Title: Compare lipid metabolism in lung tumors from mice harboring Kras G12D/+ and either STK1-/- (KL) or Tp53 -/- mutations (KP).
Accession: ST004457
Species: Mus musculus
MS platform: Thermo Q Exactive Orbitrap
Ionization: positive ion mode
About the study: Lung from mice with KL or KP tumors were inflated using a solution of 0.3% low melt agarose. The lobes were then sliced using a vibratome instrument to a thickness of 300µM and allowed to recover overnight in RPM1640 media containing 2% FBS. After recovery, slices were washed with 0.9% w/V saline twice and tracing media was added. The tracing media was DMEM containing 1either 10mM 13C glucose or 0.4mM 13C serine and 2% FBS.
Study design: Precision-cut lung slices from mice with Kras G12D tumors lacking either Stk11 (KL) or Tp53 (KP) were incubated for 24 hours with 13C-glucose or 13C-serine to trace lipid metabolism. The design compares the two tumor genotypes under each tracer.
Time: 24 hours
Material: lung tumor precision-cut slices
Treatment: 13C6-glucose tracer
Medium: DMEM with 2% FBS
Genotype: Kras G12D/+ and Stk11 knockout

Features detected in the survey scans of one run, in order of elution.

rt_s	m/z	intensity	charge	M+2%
1043	1425.393	4.6e6	-	-
1043	813.686	2.2e6	1	-
1043	849.774	2.2e6	-	-
1043	815.701	1.4e6	1	-
1043	972.804	1.2e6	1	-
1043	811.669	1.2e6	-	-
1043	822.756	8.8e5	-	-
1043	1647.449	8.2e5	1	-
1045	998.797	2.8e6	-	-
1045	1428.390	2.4e6	1	-
1045	990.824	1.2e6	1	-
1045	913.843	9.1e5	-	-
1045	981.822	8.3e5	1	-
1046	957.770	4.3e6	-	-
1046	1426.392	4.1e6	-	-
1046	969.731	3.2e6	1	-
1046	945.732	1.0e6	-	-
1046	973.744	8.9e5	-	-
1047	931.764	1.3e6	-	-
1047	765.671	9.2e5	-	-
1047	1427.391	3.8e6	-	-
1047	1424.392	3.1e6	-	-
1047	862.822	2.3e6	1	23
1047	972.742	1.5e6	-	-
1049	824.771	8.3e5	-	-
1049	862.787	4.9e6	-	-
1049	936.839	1.2e6	-	-
1050	866.800	3.5e6	1	9
1052	865.797	6.9e6	-	-
1053	863.790	3.3e6	1	-
1053	858.783	8.6e5	-	-
1054	935.807	1.2e6	-	-
1054	827.781	1.1e6	-	-
1054	889.835	1.1e6	1	56
1054	916.815	9.8e5	1	-
1055	925.727	2.7e6	1	-
1055	623.503	2.0e6	-	-
1055	1006.879	8.4e5	-	-
1056	954.827	7.5e6	-	-
1056	932.860	2.3e6	-	-
1056	1024.833	1.7e6	1	-
1056	1003.844	1.6e6	1	61
1056	883.815	1.1e6	-	-
1056	913.806	1.0e6	-	-
1056	980.777	8.8e5	-	-
1056	914.855	8.1e5	-	-
1056	944.740	7.4e6	1	22
1056	928.737	3.9e6	-	-
1056	956.837	2.4e6	-	-
1056	886.825	2.2e6	1	57
1056	1000.833	2.2e6	-	-
1056	1002.844	8.8e5	-	-
1057	519.514	1.1e6	1	-
1057	601.519	9.7e5	-	-
1057	882.813	9.2e5	-	-
1057	906.822	3.0e6	1	-
1057	886.735	2.0e6	-	-
1058	856.776	3.9e6	1	-
1058	885.765	2.5e6	-	-
1058	936.750	1.8e6	-	-
1058	929.739	1.5e6	-	-
1058	944.710	8.2e5	-	-
1059	955.834	4.5e6	-	-
1059	624.507	1.1e6	-	-
1059	886.767	1.2e6	1	-
1060	670.641	3.8e6	-	-
1060	774.713	1.5e6	-	-
1060	974.795	9.1e5	-	-
1061	820.739	6.9e6	1	21
1061	905.758	4.3e6	-	-
1061	908.768	3.7e6	-	-
1061	885.731	2.8e6	-	-
1061	935.746	2.5e6	-	-
1061	976.736	1.2e6	1	31
1061	921.732	9.5e5	-	-
1062	1319.236	2.4e6	1	65
1062	849.695	1.4e6	1	-
1062	900.715	1.2e6	-	-
1062	973.725	1.0e6	1	-
1062	948.743	1.3e6	-	-
1063	852.705	2.1e6	1	22
1063	902.723	1.2e6	-	-
1064	899.711	1.4e6	-	-
1066	945.731	9.1e5	1	35
1067	1324.191	1.6e6	1	-
1068	689.564	1.8e6	-	-
1070	690.567	8.4e5	1	-
1072	734.571	3.4e6	1	10
1072	758.571	1.8e6	1	-
1072	813.686	1.5e6	-	-
1072	760.587	1.4e6	1	5
1072	706.539	1.3e6	1	10
1072	782.571	1.3e6	1	10
1072	733.559	1.1e6	-	-
1080	812.546	3.9e6	1	-
1080	836.546	2.7e6	1	-
1080	788.546	1.4e6	1	-
1080	834.528	8.4e5	1	-
1081	790.561	2.9e6	1	12
